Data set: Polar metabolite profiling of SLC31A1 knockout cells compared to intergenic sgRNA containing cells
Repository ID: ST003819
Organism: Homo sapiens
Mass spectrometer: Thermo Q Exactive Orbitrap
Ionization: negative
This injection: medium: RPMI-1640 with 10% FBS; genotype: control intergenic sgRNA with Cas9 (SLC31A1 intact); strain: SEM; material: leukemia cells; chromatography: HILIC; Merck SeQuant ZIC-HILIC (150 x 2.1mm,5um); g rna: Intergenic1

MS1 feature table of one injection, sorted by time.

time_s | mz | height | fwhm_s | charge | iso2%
473 | 485.126 | 9.9e5 | 13 | - | -
473 | 172.025 | 9.8e5 | 24 | - | -
473 | 251.041 | 7.5e5 | 14 | - | -
473 | 319.048 | 4.6e5 | 16 | - | -
473 | 419.035 | 4.4e5 | 21 | - | -
473 | 419.083 | 4.1e5 | 44 | - | -
473 | 170.046 | 3.9e5 | 15 | - | -
473 | 401.124 | 3.5e5 | 23 | - | -
473 | 283.046 | 3.1e5 | 25 | - | -
473 | 258.062 | 2.9e5 | 26 | - | -
473 | 400.036 | 2.9e5 | 10 | - | -
473 | 300.072 | 2.1e5 | 11 | - | -
473 | 185.046 | 1.8e5 | 9 | - | -
475 | 293.068 | 1.5e6 | 13 | - | -
475 | 408.096 | 1.2e6 | 11 | - | -
475 | 265.056 | 1.2e6 | 21 | - | -
475 | 320.043 | 1.1e6 | 14 | - | -
475 | 206.031 | 1.1e6 | 18 | - | -
475 | 186.041 | 8.2e5 | 11 | - | -
475 | 291.053 | 6.9e5 | 16 | - | -
475 | 333.083 | 6.3e5 | 22 | - | -
475 | 294.083 | 4.1e5 | 14 | - | -
475 | 390.048 | 3.9e5 | 11 | - | -
475 | 340.034 | 3.8e5 | 7 | - | -
475 | 231.067 | 3.8e5 | 15 | - | -
475 | 324.065 | 3.3e5 | 21 | - | -
475 | 276.072 | 3.3e5 | 17 | - | -
475 | 382.025 | 2.9e5 | 13 | - | -
475 | 294.009 | 2.8e5 | 18 | - | -
475 | 277.943 | 2.7e5 | 18 | - | -
475 | 249.025 | 2.4e5 | 32 | - | -
475 | 518.096 | 2.2e5 | 7 | - | -
475 | 495.128 | 2.1e5 | 6 | - | -
476 | 260.058 | 1.8e6 | 13 | - | -
476 | 289.056 | 1.1e6 | 18 | - | -
476 | 416.064 | 9.9e5 | 9 | - | -
476 | 111.009 | 8.3e5 | 14 | - | -
476 | 321.063 | 8.1e5 | 17 | - | -
476 | 328.036 | 6.5e5 | 10 | - | -
476 | 364.069 | 6.4e5 | 13 | - | -
476 | 200.037 | 6.1e5 | 9 | - | -
476 | 390.104 | 5.0e5 | 23 | - | -
476 | 286.970 | 3.9e5 | 13 | - | -
476 | 276.053 | 3.6e5 | 15 | - | -
476 | 199.042 | 3.2e5 | 14 | - | -
476 | 289.961 | 2.9e5 | 15 | - | -
476 | 225.040 | 1.7e5 | 8 | - | -
477 | 229.035 | 2.2e6 | 14 | 1 | -
477 | 319.067 | 2.1e6 | 18 | - | -
477 | 359.062 | 1.6e6 | 17 | - | -
477 | 262.057 | 1.0e6 | 15 | - | -
477 | 393.095 | 5.8e5 | 7 | - | -
477 | 95.980 | 5.1e5 | 32 | - | -
477 | 393.067 | 4.8e5 | 17 | - | -
477 | 406.080 | 4.8e5 | 21 | - | -
477 | 407.100 | 3.4e5 | 13 | - | -
477 | 433.079 | 3.0e5 | 17 | - | -
477 | 347.043 | 2.3e5 | 10 | - | -
477 | 232.046 | 2.3e5 | 18 | - | -
477 | 392.064 | 2.3e5 | 8 | - | -
477 | 435.078 | 1.8e5 | 17 | - | -
477 | 251.077 | 1.7e5 | 5 | - | -
477 | 464.085 | 1.7e5 | 8 | - | -
478 | 305.052 | 2.1e6 | 17 | - | -
478 | 261.061 | 1.6e6 | 17 | - | -
478 | 247.046 | 1.3e6 | 17 | - | -
478 | 790.942 | 1.2e6 | 20 | - | -
478 | 162.041 | 1.2e6 | 38 | - | -
478 | 391.080 | 1.1e6 | 10 | 1 | -
478 | 86.025 | 7.9e5 | 25 | - | -
478 | 390.086 | 5.9e5 | 12 | - | -
478 | 331.048 | 5.8e5 | 14 | - | -
478 | 415.068 | 4.9e5 | 10 | - | -
478 | 175.025 | 4.8e5 | 31 | - | -
478 | 348.074 | 4.6e5 | 16 | - | -
478 | 382.081 | 4.2e5 | 15 | - | -
478 | 387.105 | 3.9e5 | 12 | - | -
478 | 394.938 | 3.5e5 | 8 | - | -
478 | 494.095 | 3.4e5 | 13 | - | -
478 | 274.057 | 3.3e5 | 21 | - | -
478 | 174.041 | 3.2e5 | 18 | - | -
478 | 257.030 | 3.1e5 | 25 | - | -
478 | 792.940 | 3.0e5 | 26 | - | -
478 | 233.067 | 2.9e5 | 13 | - | -
478 | 244.046 | 2.9e5 | 21 | - | -
478 | 423.035 | 2.8e5 | 7 | - | -
478 | 158.046 | 2.6e5 | 20 | - | -
478 | 189.041 | 2.6e5 | 24 | - | -
478 | 294.072 | 2.1e5 | 7 | - | -
478 | 380.101 | 1.9e5 | 5 | - | -
478 | 188.057 | 1.9e5 | 13 | - | -
478 | 146.046 | 1.7e5 | 16 | - | -
479 | 323.062 | 2.1e6 | 18 | - | -
479 | 414.049 | 6.7e5 | 9 | - | -
479 | 272.089 | 6.0e5 | 16 | - | -
479 | 230.067 | 4.8e5 | 17 | - | -
479 | 167.994 | 4.1e5 | 12 | - | -
479 | 198.021 | 3.7e5 | 14 | - | -
479 | 259.062 | 3.6e5 | 14 | - | -
479 | 566.966 | 3.1e5 | 9 | - | -
